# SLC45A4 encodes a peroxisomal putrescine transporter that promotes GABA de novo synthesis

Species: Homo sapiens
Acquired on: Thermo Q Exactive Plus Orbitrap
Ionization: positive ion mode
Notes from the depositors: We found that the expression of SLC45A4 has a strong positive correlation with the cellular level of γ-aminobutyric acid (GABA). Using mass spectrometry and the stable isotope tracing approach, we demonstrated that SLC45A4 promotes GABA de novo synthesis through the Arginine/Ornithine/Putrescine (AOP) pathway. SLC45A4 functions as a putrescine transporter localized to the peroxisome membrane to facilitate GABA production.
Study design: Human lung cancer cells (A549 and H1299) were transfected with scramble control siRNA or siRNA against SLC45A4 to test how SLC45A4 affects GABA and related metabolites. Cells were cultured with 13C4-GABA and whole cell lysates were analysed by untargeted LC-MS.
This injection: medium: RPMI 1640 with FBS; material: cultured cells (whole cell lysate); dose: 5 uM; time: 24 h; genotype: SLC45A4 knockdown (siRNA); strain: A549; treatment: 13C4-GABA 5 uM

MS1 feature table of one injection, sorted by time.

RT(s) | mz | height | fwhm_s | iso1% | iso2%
5 | 295.933 | 3.8e4 | 70 | - | -
5 | 408.285 | 3.4e4 | 8 | - | -
5 | 138.091 | 3.0e4 | 66 | - | -
6 | 123.941 | 3.0e4 | 8 | - | -
6 | 73.077 | 3.0e4 | 5 | - | -
7 | 207.028 | 3.1e4 | 15 | - | -
7 | 268.930 | 3.1e4 | 6 | - | -
7 | 224.979 | 1.7e5 | 73 | - | -
7 | 347.958 | 1.2e5 | 74 | - | -
7 | 189.969 | 1.2e5 | 74 | - | -
7 | 229.962 | 6.6e4 | 74 | - | -
7 | 350.933 | 3.1e4 | 6 | - | -
8 | 289.917 | 4.3e4 | 70 | - | -
8 | 232.936 | 4.1e4 | 38 | - | -
8 | 371.919 | 4.0e4 | 68 | - | -
8 | 387.951 | 3.8e4 | 69 | - | -
8 | 103.087 | 3.1e4 | 9 | - | -
8 | 184.003 | 1.2e5 | 74 | - | -
8 | 225.029 | 8.3e4 | 73 | - | -
8 | 147.959 | 4.6e4 | 37 | - | -
8 | 420.278 | 3.1e4 | 8 | - | -
8 | 192.944 | 5.1e4 | 8 | - | -
8 | 319.895 | 3.6e4 | 66 | - | -
8 | 281.929 | 3.6e4 | 55 | - | -
8 | 128.118 | 3.3e4 | 19 | - | -
9 | 305.948 | 1.0e5 | 73 | - | -
9 | 213.931 | 4.6e4 | 69 | - | -
9 | 141.983 | 3.4e4 | 32 | - | -
9 | 218.154 | 3.2e4 | 11 | - | -
9 | 453.922 | 3.3e4 | 15 | - | -
9 | 185.080 | 3.0e4 | 12 | - | -
12 | 224.000 | 3.0e4 | 11 | - | -
13 | 296.206 | 3.0e4 | 22 | - | -
14 | 146.081 | 3.0e4 | 9 | - | -
16 | 316.226 | 3.0e4 | 2 | - | -
17 | 225.195 | 3.0e4 | 34 | - | -
17 | 115.075 | 3.0e4 | 9 | - | -
21 | 295.158 | 3.1e4 | 58 | - | -
22 | 122.096 | 3.4e4 | 51 | - | -
24 | 172.097 | 3.2e4 | 56 | - | -
25 | 463.937 | 3.0e4 | 9 | - | -
25 | 99.092 | 5.3e4 | 59 | - | -
25 | 542.965 | 3.4e4 | 59 | - | -
26 | 182.009 | 3.2e4 | 62 | - | -
27 | 120.056 | 3.6e4 | 22 | - | -
29 | 136.940 | 3.5e4 | 57 | - | -
29 | 245.042 | 3.0e4 | 23 | - | -
30 | 436.944 | 3.3e4 | 60 | - | -
30 | 156.102 | 3.6e4 | 70 | - | -
30 | 239.665 | 3.3e4 | 13 | - | -
30 | 122.964 | 3.1e4 | 13 | - | -
31 | 277.083 | 3.7e4 | 59 | - | -
31 | 318.899 | 3.7e4 | 16 | - | -
32 | 157.133 | 3.0e4 | 6 | - | -
32 | 139.050 | 3.1e4 | 23 | - | -
33 | 261.130 | 4.0e4 | 65 | - | -
33 | 282.013 | 3.6e4 | 69 | - | -
33 | 230.247 | 3.1e4 | 45 | - | -
33 | 423.944 | 5.6e4 | 73 | - | -
34 | 90.977 | 3.7e4 | 65 | - | -
35 | 224.000 | 3.8e4 | 52 | - | -
35 | 226.047 | 3.3e4 | 23 | - | -
35 | 146.081 | 3.2e4 | 5 | - | -
37 | 213.109 | 3.7e4 | 65 | - | -
40 | 179.994 | 3.2e4 | 25 | - | -
42 | 159.185 | 3.4e4 | 54 | - | -
42 | 298.994 | 3.3e4 | 58 | - | -
42 | 505.947 | 4.2e4 | 67 | - | -
44 | 286.948 | 3.7e4 | 8 | - | -
44 | 120.056 | 3.3e4 | 41 | - | -
44 | 330.008 | 3.3e4 | 56 | - | -
44 | 270.278 | 3.1e4 | 19 | - | -
47 | 245.042 | 3.1e4 | 32 | - | -
47 | 239.665 | 3.1e4 | 14 | - | -
48 | 195.044 | 3.3e4 | 46 | - | -
49 | 111.055 | 3.0e4 | 11 | - | -
50 | 204.226 | 3.2e4 | 33 | - | -
50 | 204.945 | 3.0e4 | 22 | - | -
51 | 165.091 | 3.6e4 | 65 | - | -
52 | 508.990 | 3.7e4 | 52 | - | -
52 | 344.227 | 3.0e4 | 25 | - | -
54 | 253.923 | 5.0e4 | 73 | - | -
54 | 486.995 | 3.6e4 | 25 | - | -
54 | 318.899 | 3.4e4 | 21 | - | -
54 | 303.977 | 3.0e4 | 22 | - | -
54 | 274.273 | 3.0e4 | 25 | - | -
55 | 315.177 | 3.6e4 | 38 | - | -
55 | 267.171 | 3.2e4 | 64 | - | -
55 | 392.347 | 3.1e4 | 15 | - | -
55 | 286.948 | 3.1e4 | 10 | - | -
55 | 202.056 | 3.0e4 | 9 | - | -
56 | 296.206 | 3.2e4 | 18 | - | -
58 | 286.248 | 3.0e4 | 6 | - | -
58 | 532.160 | 3.0e4 | 8 | - | -
59 | 188.175 | 4.3e4 | 42 | - | -
59 | 139.050 | 3.1e4 | 17 | - | -
60 | 225.109 | 3.1e4 | 51 | - | -
60 | 286.948 | 4.4e4 | 6 | - | -
61 | 150.112 | 3.3e4 | 55 | - | -
61 | 102.055 | 3.1e4 | 43 | - | -
62 | 174.082 | 4.4e4 | 62 | - | -
64 | 218.107 | 3.2e4 | 10 | - | -
64 | 486.995 | 3.0e4 | 7 | - | -
65 | 162.907 | 5.2e4 | 37 | - | -
66 | 89.108 | 3.8e4 | 62 | - | -
66 | 180.159 | 3.1e4 | 19 | - | -
67 | 429.961 | 7.5e4 | 73 | - | -
67 | 133.101 | 3.0e4 | 21 | - | -
68 | 257.135 | 3.3e4 | 61 | - | -
68 | 90.055 | 3.0e4 | 22 | - | -
69 | 320.895 | 3.5e4 | 23 | - | -
70 | 998.286 | 6.4e4 | 8 | 92 | -
70 | 850.249 | 1.8e5 | 7 | 77 | 72
70 | 687.178 | 5.6e4 | 5 | - | -
70 | 817.257 | 4.0e4 | 3 | 76 | -
70 | 792.627 | 3.6e4 | 6 | - | -
71 | 449.336 | 2.7e5 | 5 | - | -
71 | 924.267 | 1.3e5 | 7 | 91 | 78
71 | 686.178 | 7.0e4 | 5 | - | -
71 | 705.211 | 6.7e4 | 6 | - | -
71 | 760.194 | 5.4e4 | 4 | - | -
71 | 730.243 | 5.3e4 | 5 | - | -
71 | 891.275 | 4.1e4 | 3 | 75 | -
71 | 762.195 | 3.7e4 | 4 | - | -
71 | 776.230 | 2.3e5 | 7 | 77 | 60
71 | 656.224 | 5.6e4 | 5 | 59 | -
71 | 834.215 | 4.8e4 | 3 | - | -
71 | 654.330 | 4.5e4 | 4 | - | -
71 | 688.176 | 3.6e4 | 4 | - | -
71 | 141.983 | 3.1e4 | 30 | - | -
71 | 630.192 | 1.7e5 | 7 | - | -
71 | 429.239 | 1.6e5 | 5 | - | -
71 | 351.001 | 7.5e4 | 71 | - | -
72 | 685.434 | 1.9e5 | 7 | 50 | -
72 | 556.172 | 1.6e5 | 6 | 34 | -
72 | 612.161 | 1.1e5 | 5 | 46 | 44
72 | 450.340 | 7.9e4 | 4 | - | -
72 | 445.119 | 7.2e4 | 7 | - | -
72 | 582.206 | 7.1e4 | 7 | 59 | -
72 | 813.556 | 6.4e4 | 5 | - | -
72 | 853.248 | 6.3e4 | 7 | - | -
72 | 902.392 | 5.9e4 | 8 | 69 | -
72 | 538.144 | 4.6e4 | 4 | - | -
72 | 761.195 | 4.2e4 | 4 | - | -
72 | 648.461 | 4.1e4 | 5 | - | -
72 | 731.244 | 4.0e4 | 2 | - | -
72 | 822.479 | 4.0e4 | 4 | - | -
72 | 382.968 | 4.3e4 | 72 | - | -
72 | 480.156 | 2.6e5 | 7 | 36 | 24
72 | 424.281 | 1.9e5 | 6 | 26 | -
72 | 463.130 | 1.5e5 | 7 | 36 | -
72 | 508.188 | 5.4e4 | 5 | - | -
72 | 801.550 | 4.9e4 | 7 | - | -
72 | 268.211 | 3.4e4 | 8 | - | -
73 | 684.201 | 2.7e5 | 12 | - | -
73 | 371.100 | 1.3e5 | 7 | 27 | -
73 | 343.132 | 5.5e4 | 3 | - | -
73 | 559.131 | 4.7e4 | 4 | - | -
73 | 209.153 | 1.9e5 | 6 | - | -
73 | 198.185 | 1.4e5 | 6 | - | -
73 | 492.323 | 1.2e5 | 7 | - | -
73 | 223.063 | 9.2e4 | 6 | - | -
73 | 495.268 | 8.4e4 | 6 | - | -
73 | 173.132 | 8.0e4 | 5 | - | -
73 | 631.192 | 6.6e4 | 6 | - | -
73 | 533.349 | 6.4e4 | 4 | - | -
73 | 617.510 | 5.7e4 | 4 | - | -
73 | 665.459 | 5.2e4 | 6 | - | -
73 | 484.253 | 5.1e4 | 4 | - | -
73 | 121.028 | 4.9e4 | 3 | - | -
73 | 613.184 | 4.8e4 | 4 | - | -
73 | 638.571 | 4.4e4 | 3 | - | -
73 | 589.479 | 4.1e4 | 3 | - | -
73 | 288.944 | 3.7e4 | 61 | - | -
73 | 584.524 | 3.7e4 | 1 | - | -
73 | 207.027 | 3.5e4 | 55 | - | -
73 | 330.008 | 3.4e4 | 2 | - | -
73 | 208.169 | 1.8e5 | 5 | - | -
73 | 389.111 | 1.6e5 | 7 | 32 | -
73 | 329.153 | 9.0e4 | 7 | - | -
73 | 250.177 | 8.1e4 | 11 | - | -
73 | 315.174 | 7.3e4 | 6 | - | -
73 | 209.177 | 7.2e4 | 5 | - | -
73 | 884.541 | 6.7e4 | 4 | 67 | -
73 | 610.539 | 6.6e4 | 3 | - | -
73 | 430.243 | 6.5e4 | 7 | - | -
73 | 886.556 | 6.2e4 | 8 | - | -
73 | 520.354 | 6.2e4 | 4 | - | -
73 | 485.112 | 5.8e4 | 5 | - | -
73 | 385.273 | 5.8e4 | 4 | - | -
73 | 95.086 | 5.6e4 | 4 | - | -
73 | 411.093 | 5.0e4 | 4 | - | -
73 | 539.162 | 4.6e4 | 4 | - | -
73 | 256.227 | 4.6e4 | 3 | - | -
73 | 378.206 | 4.1e4 | 3 | - | -
73 | 814.559 | 4.1e4 | 6 | - | -
73 | 660.556 | 3.9e4 | 2 | - | -
73 | 176.996 | 3.8e4 | 2 | - | -
73 | 339.289 | 3.5e4 | 2 | - | -
74 | 759.220 | 1.1e5 | 12 | - | -
74 | 369.351 | 1.1e5 | 10 | - | -
74 | 338.341 | 1.0e5 | 6 | - | -
74 | 191.143 | 9.2e4 | 5 | - | -
74 | 538.519 | 8.0e4 | 5 | - | -
74 | 647.457 | 7.9e4 | 8 | - | -
74 | 406.138 | 7.9e4 | 6 | - | -
74 | 297.082 | 7.5e4 | 6 | - | -
74 | 612.555 | 5.9e4 | 3 | - | -
74 | 308.206 | 5.1e4 | 6 | - | -
74 | 266.173 | 4.5e4 | 6 | - | -
74 | 838.557 | 4.3e4 | 2 | - | -
74 | 615.494 | 3.9e4 | 3 | - | -
74 | 401.340 | 1.5e5 | 4 | 32 | -
74 | 758.220 | 1.4e5 | 12 | - | -
74 | 254.211 | 5.3e4 | 5 | - | -
74 | 91.055 | 4.5e4 | 3 | - | -
74 | 310.201 | 4.4e4 | 4 | - | -
74 | 158.972 | 4.0e4 | 3 | - | -
74 | 310.158 | 3.5e4 | 2 | - | -
74 | 227.211 | 8.9e4 | 6 | - | -
74 | 311.179 | 7.8e4 | 5 | - | -
74 | 354.336 | 4.0e4 | 3 | - | -
74 | 163.148 | 3.9e4 | 4 | - | -
74 | 223.173 | 3.9e4 | 2 | - | -
75 | 214.180 | 4.9e4 | 6 | - | -
75 | 270.279 | 4.3e4 | 7 | - | -
75 | 109.101 | 3.9e4 | 5 | - | -
75 | 224.000 | 3.9e4 | 3 | - | -
75 | 396.294 | 3.7e4 | 2 | - | -
75 | 554.904 | 1.5e5 | 17 | - | -
75 | 768.535 | 1.2e5 | 2 | - | -
75 | 480.243 | 4.6e4 | 4 | - | -
76 | 343.168 | 8.8e4 | 5 | - | -
76 | 606.237 | 8.3e4 | 7 | - | -
76 | 537.878 | 7.4e4 | 13 | - | -
76 | 760.221 | 7.3e4 | 10 | - | -
76 | 773.491 | 5.0e4 | 4 | - | -
76 | 99.092 | 3.5e4 | 3 | - | -
76 | 414.214 | 1.6e5 | 8 | - | -
76 | 432.237 | 8.0e4 | 3 | - | -
76 | 431.094 | 9.2e4 | 3 | - | -
76 | 211.012 | 7.1e4 | 7 | - | -
76 | 214.987 | 6.7e4 | 12 | - | -
76 | 350.326 | 5.0e4 | 4 | - | -
77 | 302.195 | 4.6e4 | 5 | - | -
77 | 360.362 | 8.2e4 | 7 | - | -
77 | 833.239 | 5.0e4 | 6 | - | -
77 | 814.571 | 7.8e4 | 5 | - | -
77 | 788.552 | 7.4e4 | 2 | - | -
77 | 445.232 | 6.1e4 | 3 | - | -
77 | 856.580 | 1.3e5 | 5 | - | -
77 | 859.600 | 8.4e4 | 6 | - | -
77 | 823.600 | 7.8e4 | 4 | - | -
77 | 404.206 | 7.4e4 | 3 | - | -
77 | 819.605 | 6.5e4 | 2 | - | -
77 | 884.611 | 6.1e4 | 5 | - | -
77 | 821.585 | 5.1e4 | 2 | - | -
78 | 333.334 | 1.7e5 | 5 | - | -
78 | 860.613 | 1.5e5 | 5 | - | -
78 | 816.585 | 1.1e5 | 6 | - | -
78 | 771.512 | 1.0e5 | 6 | - | -
78 | 577.518 | 9.1e4 | 6 | - | -
78 | 462.146 | 8.7e4 | 13 | - | -
78 | 240.015 | 5.2e4 | 6 | - | -
78 | 831.569 | 2.0e5 | 6 | - | -
78 | 538.162 | 1.5e5 | 11 | - | -
78 | 863.632 | 1.0e5 | 5 | - | -
78 | 571.931 | 9.1e4 | 12 | - | -
78 | 764.555 | 8.8e4 | 5 | - | -
78 | 854.565 | 8.5e4 | 5 | - | -
78 | 832.238 | 7.2e4 | 13 | - | -
78 | 840.621 | 5.6e4 | 4 | - | -
78 | 352.305 | 4.7e4 | 4 | - | -
78 | 685.202 | 1.8e5 | 12 | - | -
78 | 774.541 | 1.6e5 | 5 | 58 | -
78 | 820.618 | 1.3e5 | 4 | 57 | -
78 | 686.203 | 1.3e5 | 11 | - | -
78 | 818.601 | 1.3e5 | 5 | - | -
78 | 822.597 | 1.3e5 | 5 | - | -
78 | 828.549 | 1.1e5 | 5 | 61 | -
78 | 802.533 | 9.0e4 | 7 | 51 | -
78 | 857.585 | 8.1e4 | 5 | - | -
78 | 700.571 | 6.6e4 | 4 | - | -
78 | 820.523 | 4.8e4 | 2 | - | -
79 | 790.534 | 2.6e5 | 5 | 44 | -
79 | 776.555 | 2.1e5 | 5 | 47 | -
79 | 740.555 | 2.0e5 | 5 | - | -
79 | 858.596 | 1.7e5 | 6 | - | -
79 | 770.509 | 1.5e5 | 6 | - | -
79 | 232.169 | 1.2e5 | 7 | - | -
79 | 412.777 | 1.2e5 | 3 | - | -
79 | 791.574 | 1.1e5 | 4 | - | -
79 | 890.661 | 1.0e5 | 5 | - | -
79 | 865.649 | 8.4e4 | 5 | - | -
79 | 888.644 | 6.8e4 | 5 | - | -
79 | 796.075 | 6.0e4 | 2 | - | -
79 | 772.525 | 1.4e5 | 6 | - | -
79 | 753.522 | 1.2e5 | 6 | - | -
79 | 796.524 | 1.1e5 | 5 | - | -
79 | 788.518 | 8.6e4 | 5 | - | -
79 | 820.581 | 8.4e4 | 6 | - | -
79 | 824.612 | 7.9e4 | 4 | - | -
79 | 818.565 | 5.9e4 | 4 | - | -
79 | 738.505 | 1.3e5 | 4 | - | -
79 | 723.514 | 1.0e5 | 5 | - | -
79 | 824.554 | 8.0e4 | 6 | - | -
79 | 861.616 | 8.0e4 | 5 | - | -
79 | 858.550 | 7.4e4 | 7 | - | -
79 | 817.589 | 6.3e4 | 4 | - | -
79 | 845.654 | 6.3e4 | 6 | - | -
80 | 690.542 | 2.7e5 | 4 | 36 | -
80 | 792.550 | 2.6e5 | 5 | 56 | -
80 | 778.534 | 2.4e5 | 5 | 51 | -
80 | 790.570 | 2.1e5 | 5 | - | -
80 | 305.302 | 2.0e5 | 4 | - | -
80 | 798.537 | 1.9e5 | 6 | - | -
80 | 862.630 | 1.8e5 | 5 | - | -
80 | 798.597 | 1.8e5 | 5 | 56 | -
80 | 797.585 | 1.7e5 | 6 | - | -
80 | 702.505 | 1.5e5 | 4 | 55 | -
80 | 864.645 | 1.4e5 | 5 | - | -
80 | 822.634 | 9.5e4 | 5 | - | -
80 | 741.559 | 8.2e4 | 5 | - | -
80 | 714.505 | 7.7e4 | 5 | - | -
80 | 680.512 | 6.9e4 | 3 | - | -
80 | 886.627 | 6.7e4 | 5 | - | -
80 | 891.664 | 5.7e4 | 3 | - | -
80 | 772.074 | 5.6e4 | 3 | - | -
80 | 690.505 | 2.2e5 | 4 | 41 | -
80 | 800.614 | 2.1e5 | 5 | - | -
80 | 726.502 | 2.0e5 | 5 | 55 | -
80 | 700.526 | 2.0e5 | 4 | 45 | -
80 | 738.540 | 1.9e5 | 5 | 42 | -
80 | 764.521 | 1.8e5 | 4 | 43 | -
80 | 778.572 | 1.6e5 | 5 | 47 | -
80 | 398.761 | 1.1e5 | 8 | - | -
80 | 714.540 | 1.1e5 | 5 | - | -
80 | 731.574 | 8.0e4 | 2 | - | -
80 | 747.512 | 7.5e4 | 5 | - | -
80 | 687.201 | 6.9e4 | 8 | - | -
80 | 688.525 | 6.8e4 | 3 | - | -
80 | 710.512 | 6.7e4 | 3 | - | -
80 | 664.526 | 5.4e4 | 3 | - | -
80 | 676.489 | 4.9e4 | 2 | - | -
80 | 692.521 | 2.6e5 | 4 | 40 | -
80 | 844.651 | 1.2e5 | 7 | - | -
80 | 864.569 | 1.0e5 | 8 | - | -
80 | 783.067 | 8.7e4 | 3 | - | -
80 | 739.508 | 7.2e4 | 3 | - | -
81 | 728.556 | 1.8e5 | 4 | 39 | -
81 | 712.524 | 6.2e4 | 3 | - | -
81 | 770.058 | 5.8e4 | 2 | - | -
81 | 639.675 | 5.4e4 | 4 | - | -
81 | 117.091 | 4.9e4 | 7 | - | -
81 | 771.066 | 4.8e4 | 2 | - | -
81 | 674.510 | 1.2e5 | 4 | - | -
81 | 217.106 | 1.2e5 | 3 | - | -
81 | 799.542 | 1.0e5 | 5 | - | -
81 | 801.618 | 8.9e4 | 6 | - | -
81 | 836.538 | 8.1e4 | 7 | - | -
81 | 626.663 | 7.4e4 | 4 | - | -
81 | 797.527 | 7.2e4 | 5 | - | -
81 | 410.761 | 6.8e4 | 4 | - | -
81 | 278.131 | 4.5e4 | 2 | - | -
81 | 242.284 | 1.1e5 | 4 | - | -
81 | 792.621 | 7.3e4 | 6 | - | -
81 | 700.489 | 7.3e4 | 5 | - | -
81 | 769.050 | 5.8e4 | 3 | - | -
81 | 838.554 | 5.3e4 | 5 | - | -
82 | 313.333 | 1.5e5 | 4 | 50 | -
82 | 730.570 | 9.7e4 | 2 | - | -
82 | 279.101 | 7.1e4 | 5 | - | -
82 | 785.649 | 6.3e4 | 3 | - | -
82 | 235.154 | 5.4e4 | 2 | - | -
82 | 300.289 | 2.6e5 | 5 | - | -
82 | 625.659 | 1.8e5 | 4 | - | -
82 | 811.662 | 1.3e5 | 4 | 58 | -
82 | 813.681 | 2.0e5 | 4 | 47 | -
82 | 344.329 | 9.8e4 | 3 | - | -
82 | 835.664 | 5.1e4 | 2 | - | -
82 | 273.189 | 4.8e4 | 3 | - | -
83 | 689.558 | 1.2e5 | 3 | - | -
83 | 731.605 | 9.3e4 | 4 | - | -
83 | 713.711 | 9.2e4 | 4 | - | -
83 | 812.543 | 6.2e4 | 5 | - | -
83 | 729.589 | 5.4e4 | 2 | - | -
83 | 262.113 | 5.2e4 | 2 | - | -
83 | 102.034 | 5.1e4 | 6 | - | -
83 | 902.572 | 4.9e4 | 2 | - | -
83 | 701.558 | 2.6e5 | 4 | 29 | -
83 | 675.542 | 1.9e5 | 4 | 41 | -
83 | 904.589 | 1.7e5 | 5 | 58 | -
83 | 530.287 | 1.0e5 | 4 | - | -
83 | 342.354 | 7.3e4 | 6 | - | -
83 | 399.769 | 1.7e5 | 9 | 55 | -
83 | 385.753 | 1.2e5 | 9 | 45 | -
83 | 304.284 | 9.5e4 | 5 | - | -
83 | 316.001 | 8.9e4 | 13 | - | -
83 | 359.163 | 6.0e4 | 3 | - | -
83 | 331.208 | 5.8e4 | 5 | - | -
